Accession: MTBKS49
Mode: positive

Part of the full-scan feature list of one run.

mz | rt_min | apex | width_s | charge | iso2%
263.240 | 15.13 | 4.9e1 | 6 | - | -
605.107 | 15.13 | 3.8e1 | 18 | - | -
528.144 | 15.13 | 3.5e1 | 8 | - | -
716.526 | 15.13 | 2.8e1 | 8 | - | -
729.419 | 15.13 | 2.6e1 | 6 | - | -
146.982 | 15.13 | 2.3e1 | 6 | - | -
182.959 | 15.14 | 7.7e1 | 35 | - | -
600.420 | 15.14 | 3.9e1 | 3 | - | -
284.906 | 15.14 | 3.6e1 | 5 | - | -
684.193 | 15.14 | 2.9e1 | 4 | - | -
190.957 | 15.14 | 2.7e1 | 10 | - | -
723.434 | 15.14 | 2.7e1 | 3 | - | -
391.276 | 15.15 | 5.3e1 | 42 | - | -
111.518 | 15.15 | 4.7e1 | 35 | - | -
245.877 | 15.15 | 4.6e1 | 21 | - | -
609.396 | 15.15 | 2.9e1 | 4 | - | -
112.515 | 15.15 | 2.4e1 | 22 | - | -
732.552 | 15.15 | 5.1e1 | 11 | - | -
747.474 | 15.15 | 3.4e1 | 4 | - | -
494.310 | 15.15 | 3.3e1 | 5 | - | -
363.132 | 15.15 | 2.3e1 | 4 | - | -
617.405 | 15.16 | 6.0e1 | 10 | - | -
101.506 | 15.16 | 5.8e1 | 40 | - | -
754.534 | 15.16 | 3.8e1 | 5 | - | -
494.323 | 15.16 | 3.5e1 | 8 | - | -
634.404 | 15.16 | 2.4e1 | 5 | - | -
636.418 | 15.17 | 1.0e2 | 10 | - | -
789.487 | 15.17 | 7.5e1 | 5 | - | -
450.264 | 15.17 | 4.4e1 | 15 | - | -
656.265 | 15.17 | 2.7e1 | 9 | - | -
282.212 | 15.17 | 2.5e1 | 8 | - | -
615.398 | 15.18 | 5.9e1 | 10 | - | -
701.435 | 15.18 | 3.6e1 | 6 | - | -
140.999 | 15.18 | 2.6e1 | 3 | - | -
572.455 | 15.18 | 2.6e1 | 5 | - | -
243.881 | 15.19 | 1.0e2 | 79 | - | -
631.383 | 15.19 | 3.7e1 | 7 | - | -
738.497 | 15.19 | 3.1e1 | 5 | - | -
724.462 | 15.19 | 2.4e1 | 4 | - | -
571.472 | 15.20 | 4.7e1 | 6 | - | -
616.411 | 15.20 | 4.7e1 | 12 | - | -
740.502 | 15.20 | 2.5e1 | 6 | - | -
725.440 | 15.20 | 2.3e1 | 4 | - | -
117.959 | 15.20 | 6.0e1 | 25 | - | -
595.461 | 15.20 | 4.4e1 | 4 | - | -
791.496 | 15.20 | 3.5e1 | 4 | - | -
736.475 | 15.20 | 2.8e1 | 9 | - | -
399.303 | 15.20 | 2.6e1 | 11 | - | -
668.283 | 15.21 | 6.6e1 | 5 | - | -
655.260 | 15.21 | 3.7e1 | 8 | - | -
684.206 | 15.21 | 2.7e1 | 5 | - | -
617.416 | 15.22 | 5.6e1 | 4 | - | -
184.981 | 15.22 | 5.1e1 | 6 | - | -
357.291 | 15.23 | 8.1e1 | 7 | - | -
339.280 | 15.23 | 6.2e1 | 7 | - | -
700.445 | 15.23 | 4.4e1 | 5 | - | -
139.988 | 15.23 | 4.2e1 | 12 | - | -
584.439 | 15.23 | 3.4e1 | 7 | - | -
733.549 | 15.23 | 2.9e1 | 6 | - | -
796.546 | 15.23 | 2.7e1 | 5 | - | -
229.138 | 15.24 | 4.5e1 | 18 | - | -
605.243 | 15.24 | 4.2e1 | 2 | - | -
381.236 | 15.24 | 2.8e1 | 5 | - | -
627.277 | 15.24 | 2.7e1 | 7 | - | -
596.454 | 15.24 | 2.6e1 | 4 | - | -
691.281 | 15.24 | 2.5e1 | 4 | 1 | -
705.415 | 15.25 | 5.9e1 | 7 | - | -
653.230 | 15.25 | 5.1e1 | 8 | - | -
758.551 | 15.25 | 4.8e1 | 5 | - | -
226.177 | 15.25 | 3.8e1 | 4 | - | -
507.183 | 15.25 | 3.2e1 | 4 | - | -
632.390 | 15.25 | 2.5e1 | 8 | - | -
779.519 | 15.26 | 4.2e1 | 4 | - | -
738.509 | 15.26 | 3.2e1 | 8 | - | -
642.263 | 15.26 | 3.1e1 | 3 | - | -
404.219 | 15.26 | 2.8e1 | 13 | - | -
755.410 | 15.26 | 2.7e1 | 3 | - | -
673.266 | 15.26 | 2.6e1 | 4 | - | -
581.396 | 15.26 | 2.5e1 | 7 | - | -
665.388 | 15.26 | 4.1e1 | 13 | - | -
626.261 | 15.26 | 3.5e1 | 8 | - | -
605.227 | 15.26 | 3.2e1 | 4 | - | -
618.417 | 15.26 | 3.1e1 | 4 | - | -
694.443 | 15.26 | 2.8e1 | 3 | - | -
707.464 | 15.26 | 2.7e1 | 7 | - | -
133.972 | 15.26 | 2.6e1 | 5 | - | -
672.421 | 15.26 | 2.5e1 | 7 | - | -
487.214 | 15.27 | 1.0e2 | 16 | 1 | -
665.379 | 15.27 | 5.2e1 | 6 | - | -
783.452 | 15.27 | 5.1e1 | 4 | 1 | -
732.542 | 15.27 | 3.9e1 | 5 | - | -
223.987 | 15.27 | 2.7e1 | 6 | - | -
672.268 | 15.27 | 2.6e1 | 7 | - | -
506.183 | 15.27 | 2.5e1 | 8 | - | -
432.259 | 15.28 | 4.5e1 | 4 | - | -
270.278 | 15.28 | 4.4e1 | 6 | - | -
770.549 | 15.28 | 4.2e1 | 5 | - | -
659.253 | 15.28 | 3.0e1 | 4 | - | -
658.248 | 15.28 | 2.5e1 | 5 | - | -
507.173 | 15.28 | 2.5e1 | 8 | - | -
242.954 | 15.28 | 2.3e1 | 18 | - | -
262.246 | 15.29 | 6.9e1 | 11 | - | -
270.272 | 15.29 | 3.9e1 | 6 | - | -
633.418 | 15.29 | 3.7e1 | 4 | - | -
631.396 | 15.29 | 3.6e1 | 10 | - | -
961.587 | 15.29 | 2.6e1 | 10 | - | -
145.953 | 15.30 | 3.7e1 | 24 | - | -
102.076 | 15.30 | 3.4e1 | 10 | - | -
708.456 | 15.30 | 2.4e1 | 3 | - | -
102.071 | 15.31 | 2.8e1 | 8 | - | -
752.489 | 15.31 | 2.3e1 | 6 | - | -
758.561 | 15.32 | 5.5e1 | 3 | - | -
113.011 | 15.32 | 2.4e1 | 6 | - | -
262.250 | 15.33 | 6.5e1 | 15 | - | -
732.556 | 15.33 | 4.1e1 | 5 | 1 | -
145.957 | 15.33 | 3.0e1 | 8 | - | -
555.155 | 15.33 | 2.6e1 | 5 | - | -
186.976 | 15.33 | 2.3e1 | 8 | - | -
714.482 | 15.34 | 2.8e1 | 5 | - | -
611.278 | 15.35 | 3.3e1 | 4 | 1 | -
741.444 | 15.35 | 3.2e1 | 3 | - | -
403.143 | 15.35 | 2.4e1 | 4 | - | -
684.209 | 15.35 | 2.4e1 | 3 | - | -
177.050 | 15.36 | 5.4e1 | 7 | - | -
715.197 | 15.36 | 3.7e1 | 5 | - | -
170.095 | 15.36 | 2.4e1 | 3 | - | -
493.225 | 15.36 | 2.3e1 | 5 | - | -
432.250 | 15.37 | 4.4e1 | 29 | - | -
759.447 | 15.37 | 3.0e1 | 5 | - | -
755.438 | 15.37 | 2.8e1 | 4 | - | -
487.216 | 15.37 | 9.4e1 | 27 | - | -
707.451 | 15.37 | 3.6e1 | 8 | - | -
791.495 | 15.38 | 2.4e1 | 7 | - | -
570.478 | 15.39 | 3.5e1 | 7 | - | -
927.231 | 15.39 | 3.0e1 | 4 | - | -
269.168 | 15.39 | 2.7e1 | 7 | - | -
716.511 | 15.40 | 3.4e1 | 9 | - | -
583.428 | 15.41 | 9.5e1 | 9 | 1 | -
729.444 | 15.41 | 3.8e1 | 4 | - | -
752.503 | 15.41 | 2.4e1 | 11 | - | -
780.520 | 15.42 | 4.5e1 | 7 | - | -
781.496 | 15.42 | 3.6e1 | 5 | - | -
139.985 | 15.42 | 2.9e1 | 11 | - | -
182.960 | 15.42 | 7.0e1 | 28 | - | -
229.136 | 15.42 | 4.2e1 | 6 | - | -
432.256 | 15.42 | 3.8e1 | 10 | - | -
782.557 | 15.42 | 2.5e1 | 6 | - | -
617.409 | 15.42 | 2.4e1 | 4 | - | -
228.194 | 15.43 | 4.8e1 | 7 | - | -
701.423 | 15.43 | 3.8e1 | 5 | - | -
715.188 | 15.43 | 3.7e1 | 5 | - | -
784.471 | 15.43 | 2.9e1 | 5 | - | -
961.576 | 15.43 | 2.5e1 | 6 | - | -
274.270 | 15.43 | 2.5e1 | 7 | - | -
679.367 | 15.43 | 2.3e1 | 3 | - | -
177.052 | 15.44 | 6.3e1 | 46 | - | -
256.260 | 15.44 | 2.8e1 | 6 | - | -
589.245 | 15.44 | 2.7e1 | 5 | - | -
672.398 | 15.44 | 2.5e1 | 5 | - | -
584.440 | 15.45 | 3.9e1 | 3 | - | -
443.321 | 15.45 | 2.3e1 | 5 | - | -
144.981 | 15.46 | 5.4e1 | 31 | - | -
102.091 | 15.46 | 2.7e1 | 19 | - | -
738.490 | 15.46 | 2.5e1 | 4 | - | -
595.462 | 15.47 | 3.3e1 | 6 | - | -
140.994 | 15.47 | 2.4e1 | 6 | - | -
272.270 | 15.47 | 6.7e1 | 3 | - | -
740.511 | 15.48 | 3.3e1 | 16 | - | -
927.248 | 15.48 | 3.0e1 | 10 | - | -
399.302 | 15.48 | 2.5e1 | 4 | - | -
171.147 | 15.48 | 2.4e1 | 5 | - | -
684.200 | 15.48 | 2.4e1 | 20 | - | -
770.545 | 15.49 | 4.4e1 | 8 | - | -
589.235 | 15.49 | 3.4e1 | 5 | - | -
270.273 | 15.49 | 2.3e1 | 3 | - | -
775.505 | 15.50 | 4.9e1 | 5 | - | -
685.199 | 15.50 | 2.9e1 | 7 | - | -
620.262 | 15.52 | 6.6e1 | 9 | - | -
724.470 | 15.52 | 3.3e1 | 8 | - | -
449.264 | 15.53 | 8.2e1 | 10 | - | -
790.488 | 15.53 | 4.6e1 | 9 | - | -
190.957 | 15.53 | 2.9e1 | 4 | - | -
778.529 | 15.53 | 6.1e1 | 15 | - | -
505.180 | 15.53 | 3.7e1 | 3 | - | -
673.423 | 15.53 | 2.7e1 | 6 | - | -
600.409 | 15.54 | 8.8e1 | 4 | - | -
758.565 | 15.54 | 4.9e1 | 9 | - | -
184.985 | 15.54 | 4.1e1 | 4 | - | -
650.413 | 15.54 | 3.9e1 | 7 | - | -
432.247 | 15.54 | 3.4e1 | 6 | - | -
435.282 | 15.55 | 5.5e1 | 8 | - | -
747.437 | 15.55 | 4.8e1 | 8 | - | -
399.247 | 15.55 | 4.7e1 | 9 | - | -
343.221 | 15.55 | 3.7e1 | 6 | - | -
724.482 | 15.55 | 3.5e1 | 8 | - | -
190.954 | 15.55 | 3.3e1 | 4 | - | -
245.876 | 15.55 | 3.0e1 | 8 | - | -
716.188 | 15.55 | 2.3e1 | 3 | - | -
618.418 | 15.56 | 1.0e2 | 8 | - | -
181.120 | 15.56 | 9.3e1 | 8 | - | -
777.416 | 15.56 | 3.4e1 | 7 | - | -
663.376 | 15.56 | 3.3e1 | 4 | - | -
681.399 | 15.56 | 3.0e1 | 5 | - | -
451.277 | 15.57 | 5.3e1 | 9 | - | -
770.524 | 15.57 | 4.9e1 | 8 | - | -
221.154 | 15.57 | 3.2e1 | 7 | - | -
958.625 | 15.57 | 2.8e1 | 3 | - | -
317.204 | 15.58 | 1.0e2 | 8 | - | -
599.407 | 15.58 | 9.0e1 | 8 | - | -
649.406 | 15.58 | 6.6e1 | 6 | - | -
707.442 | 15.58 | 5.8e1 | 6 | - | -
632.405 | 15.58 | 4.3e1 | 4 | - | -
756.556 | 15.58 | 3.6e1 | 7 | - | -
315.193 | 15.58 | 3.4e1 | 4 | - | -
445.307 | 15.58 | 3.0e1 | 11 | - | -
382.239 | 15.58 | 3.0e1 | 10 | - | -
452.282 | 15.58 | 2.6e1 | 5 | - | -
951.562 | 15.58 | 2.6e1 | 7 | - | -
436.295 | 15.58 | 2.5e1 | 6 | - | -
855.488 | 15.58 | 2.4e1 | 4 | - | -
383.252 | 15.58 | 1.0e2 | 7 | - | -
600.414 | 15.58 | 1.0e2 | 7 | 1 | -
381.235 | 15.58 | 5.1e1 | 6 | - | -
634.413 | 15.58 | 5.0e1 | 9 | - | -
631.394 | 15.58 | 4.7e1 | 19 | - | -
316.199 | 15.58 | 4.2e1 | 7 | - | -
807.480 | 15.58 | 3.7e1 | 6 | - | -
958.642 | 15.58 | 3.7e1 | 9 | - | -
145.955 | 15.58 | 2.9e1 | 22 | - | -
384.333 | 15.59 | 6.5e1 | 13 | - | -
665.390 | 15.59 | 5.1e1 | 4 | - | -
184.984 | 15.59 | 3.6e1 | 19 | - | -
723.440 | 15.59 | 3.6e1 | 9 | - | -
961.590 | 15.59 | 3.2e1 | 9 | - | -
366.319 | 15.59 | 3.0e1 | 6 | - | -
146.978 | 15.59 | 2.8e1 | 12 | - | -
415.244 | 15.59 | 2.4e1 | 4 | - | -
333.202 | 15.59 | 2.3e1 | 5 | - | -
769.534 | 15.60 | 5.9e1 | 5 | - | -
282.276 | 15.60 | 5.3e1 | 10 | - | -
572.448 | 15.60 | 2.6e1 | 4 | - | -
188.957 | 15.61 | 4.0e1 | 21 | - | -
883.453 | 15.61 | 3.8e1 | 6 | 1 | -
716.511 | 15.61 | 3.4e1 | 4 | - | -
725.405 | 15.62 | 7.6e1 | 8 | - | -
963.595 | 15.62 | 6.6e1 | 25 | 1 | -
417.231 | 15.62 | 5.6e1 | 10 | 2 | -
391.284 | 15.62 | 4.7e1 | 9 | - | -
708.434 | 15.62 | 2.3e1 | 4 | - | -
731.429 | 15.63 | 9.8e1 | 9 | - | -
733.449 | 15.63 | 9.7e1 | 6 | - | -
571.444 | 15.63 | 6.8e1 | 5 | - | -
531.391 | 15.63 | 4.9e1 | 11 | - | -
722.462 | 15.63 | 4.4e1 | 14 | - | -
822.602 | 15.63 | 4.3e1 | 10 | 1 | -
765.438 | 15.63 | 4.0e1 | 9 | - | -
598.482 | 15.63 | 3.9e1 | 10 | - | -
338.339 | 15.63 | 3.7e1 | 14 | - | -
748.438 | 15.63 | 3.7e1 | 9 | - | -
595.460 | 15.63 | 3.6e1 | 14 | - | -
726.461 | 15.64 | 6.5e1 | 6 | - | -
597.476 | 15.64 | 5.6e1 | 11 | - | -
491.361 | 15.64 | 3.2e1 | 6 | - | -
190.959 | 15.64 | 2.8e1 | 11 | - | -
784.553 | 15.64 | 2.6e1 | 9 | - | -
719.417 | 15.64 | 2.4e1 | 6 | - | -
767.449 | 15.64 | 6.0e1 | 9 | - | -
688.451 | 15.64 | 3.8e1 | 7 | - | -
714.470 | 15.64 | 3.6e1 | 7 | - | -
315.186 | 15.64 | 2.9e1 | 4 | - | -
691.397 | 15.65 | 6.6e1 | 7 | 1 | -
433.283 | 15.65 | 4.7e1 | 8 | - | -
229.138 | 15.65 | 4.6e1 | 11 | - | -
762.488 | 15.65 | 3.1e1 | 7 | - | -
365.315 | 15.66 | 8.4e1 | 11 | - | -
620.255 | 15.66 | 5.2e1 | 10 | - | -
529.386 | 15.66 | 4.8e1 | 12 | - | -
785.478 | 15.66 | 4.6e1 | 4 | - | -
755.457 | 15.66 | 3.7e1 | 4 | - | -
727.434 | 15.67 | 9.2e1 | 6 | - | -
670.289 | 15.67 | 8.2e1 | 7 | 1 | -
783.557 | 15.67 | 5.4e1 | 7 | - | -
270.273 | 15.67 | 2.3e1 | 4 | - | -
668.284 | 15.68 | 9.0e1 | 5 | - | -
375.283 | 15.68 | 2.6e1 | 4 | - | -
143.957 | 15.69 | 4.7e1 | 11 | - | -
775.504 | 15.69 | 3.3e1 | 5 | - | -
777.440 | 15.69 | 3.3e1 | 4 | - | -
767.458 | 15.69 | 5.0e1 | 3 | - | -
487.219 | 15.69 | 4.8e1 | 12 | - | -
229.139 | 15.69 | 4.4e1 | 3 | - | -
732.437 | 15.69 | 4.2e1 | 5 | - | -
674.437 | 15.69 | 4.1e1 | 11 | - | -
723.449 | 15.70 | 3.4e1 | 4 | - | -
600.405 | 15.70 | 3.3e1 | 3 | - | -
146.982 | 15.70 | 2.7e1 | 12 | - | -
639.285 | 15.71 | 2.8e1 | 4 | - | -
431.252 | 15.72 | 7.6e1 | 16 | - | -
729.452 | 15.72 | 4.4e1 | 7 | - | -
724.468 | 15.72 | 3.6e1 | 9 | - | -
607.283 | 15.72 | 2.5e1 | 3 | - | -
638.259 | 15.73 | 3.6e1 | 7 | - | -
756.536 | 15.73 | 3.2e1 | 5 | 1 | -
720.438 | 15.73 | 3.0e1 | 7 | - | -
170.093 | 15.73 | 3.0e1 | 17 | - | -
427.385 | 15.73 | 2.3e1 | 3 | - | -
782.556 | 15.74 | 9.5e1 | 24 | - | -
731.440 | 15.74 | 4.8e1 | 2 | - | -
758.558 | 15.74 | 4.6e1 | 18 | - | -
637.267 | 15.75 | 7.9e1 | 6 | - | -
975.561 | 15.75 | 3.7e1 | 6 | 1 | -
409.371 | 15.75 | 3.4e1 | 3 | - | -
777.426 | 15.75 | 2.7e1 | 3 | - | -
282.272 | 15.75 | 5.1e1 | 8 | - | -
182.962 | 15.75 | 4.4e1 | 6 | - | -
927.247 | 15.75 | 3.2e1 | 9 | - | -
721.444 | 15.75 | 3.0e1 | 5 | - | -
632.394 | 15.75 | 2.5e1 | 4 | - | -
578.263 | 15.76 | 5.6e1 | 8 | - | -
958.640 | 15.76 | 3.0e1 | 14 | - | -
961.601 | 15.76 | 2.5e1 | 7 | - | -
643.431 | 15.76 | 2.4e1 | 4 | - | -
243.883 | 15.77 | 5.2e1 | 14 | - | -
715.186 | 15.77 | 4.2e1 | 9 | - | -
589.458 | 15.77 | 3.4e1 | 6 | - | -
361.220 | 15.77 | 3.1e1 | 5 | - | -
780.516 | 15.78 | 6.3e1 | 10 | - | -
579.257 | 15.78 | 3.0e1 | 4 | - | -
338.267 | 15.78 | 2.8e1 | 7 | - | -
279.150 | 15.78 | 2.4e1 | 10 | - | -
714.463 | 15.79 | 3.7e1 | 10 | - | -
595.469 | 15.79 | 3.7e1 | 7 | - | -
675.424 | 15.79 | 2.9e1 | 6 | - | -
583.437 | 15.79 | 2.8e1 | 4 | - | -
577.277 | 15.80 | 2.9e1 | 6 | - | -
399.303 | 15.80 | 2.7e1 | 5 | - | -
747.479 | 15.80 | 4.9e1 | 5 | - | -
449.264 | 15.80 | 4.0e1 | 4 | - | -
570.496 | 15.81 | 6.5e1 | 4 | - | -
102.074 | 15.81 | 4.9e1 | 21 | - | -
229.139 | 15.81 | 4.5e1 | 7 | - | -
611.442 | 15.82 | 4.7e1 | 7 | - | -
249.181 | 15.83 | 3.8e1 | 7 | - | -
801.449 | 15.83 | 3.3e1 | 6 | - | -
609.408 | 15.83 | 3.3e1 | 9 | - | -
383.349 | 15.83 | 2.8e1 | 3 | - | -
714.452 | 15.83 | 2.6e1 | 4 | - | -
583.414 | 15.84 | 4.3e1 | 4 | - | -
786.490 | 15.85 | 6.3e1 | 5 | 1 | -
633.417 | 15.85 | 5.5e1 | 3 | - | -
391.279 | 15.85 | 4.8e1 | 14 | - | -
707.451 | 15.85 | 3.9e1 | 3 | - | -
754.520 | 15.86 | 8.0e1 | 13 | - | -
611.466 | 15.86 | 5.9e1 | 6 | - | -
601.415 | 15.86 | 5.7e1 | 4 | - | -
718.562 | 15.86 | 5.2e1 | 13 | - | -
740.528 | 15.86 | 4.4e1 | 10 | - | -
383.251 | 15.86 | 4.1e1 | 7 | - | -
649.395 | 15.86 | 3.6e1 | 6 | - | -
138.976 | 15.86 | 3.3e1 | 14 | - | -
814.510 | 15.86 | 3.0e1 | 8 | - | -
962.584 | 15.86 | 2.6e1 | 8 | - | -
602.431 | 15.86 | 2.4e1 | 5 | - | -
584.429 | 15.86 | 2.3e1 | 3 | - | -
363.248 | 15.86 | 3.2e1 | 4 | - | -
964.597 | 15.86 | 3.1e1 | 13 | - | -
927.236 | 15.86 | 2.5e1 | 5 | - | -
484.379 | 15.86 | 2.5e1 | 5 | - | -
959.631 | 15.86 | 2.5e1 | 3 | - | -
830.498 | 15.86 | 2.4e1 | 5 | - | -
773.511 | 15.87 | 5.0e1 | 6 | - | -
190.956 | 15.87 | 3.2e1 | 8 | - | -
747.490 | 15.88 | 8.1e1 | 8 | 1 | -
742.538 | 15.88 | 5.3e1 | 8 | 1 | -
190.961 | 15.88 | 2.7e1 | 3 | - | -
763.471 | 15.89 | 3.7e1 | 10 | - | -
262.251 | 15.89 | 3.1e1 | 6 | - | -
783.561 | 15.90 | 3.3e1 | 3 | - | -
570.488 | 15.90 | 2.7e1 | 3 | - | -
663.374 | 15.90 | 2.5e1 | 6 | - | -
563.460 | 15.90 | 2.5e1 | 8 | - | -
601.431 | 15.91 | 4.4e1 | 3 | - | -
184.986 | 15.91 | 2.8e1 | 11 | - | -
489.346 | 15.91 | 2.8e1 | 7 | - | -
550.624 | 15.91 | 3.3e1 | 4 | - | -
715.193 | 15.91 | 2.9e1 | 16 | - | -
573.479 | 15.92 | 6.0e1 | 5 | - | -
102.071 | 15.92 | 4.6e1 | 6 | - | -
171.147 | 15.92 | 2.8e1 | 18 | - | -
653.247 | 15.92 | 2.5e1 | 4 | - | -
182.963 | 15.93 | 3.3e1 | 6 | - | -
801.463 | 15.93 | 2.5e1 | 4 | - | -
777.434 | 15.93 | 2.3e1 | 6 | - | -
352.313 | 15.95 | 5.2e1 | 8 | - | -
955.548 | 15.95 | 3.7e1 | 2 | - | -
633.408 | 15.96 | 9.1e1 | 5 | 1 | -
383.253 | 15.96 | 8.6e1 | 6 | - | -
316.198 | 15.96 | 7.1e1 | 5 | - | -
649.401 | 15.96 | 6.7e1 | 6 | - | -
911.525 | 15.96 | 5.0e1 | 4 | - | -
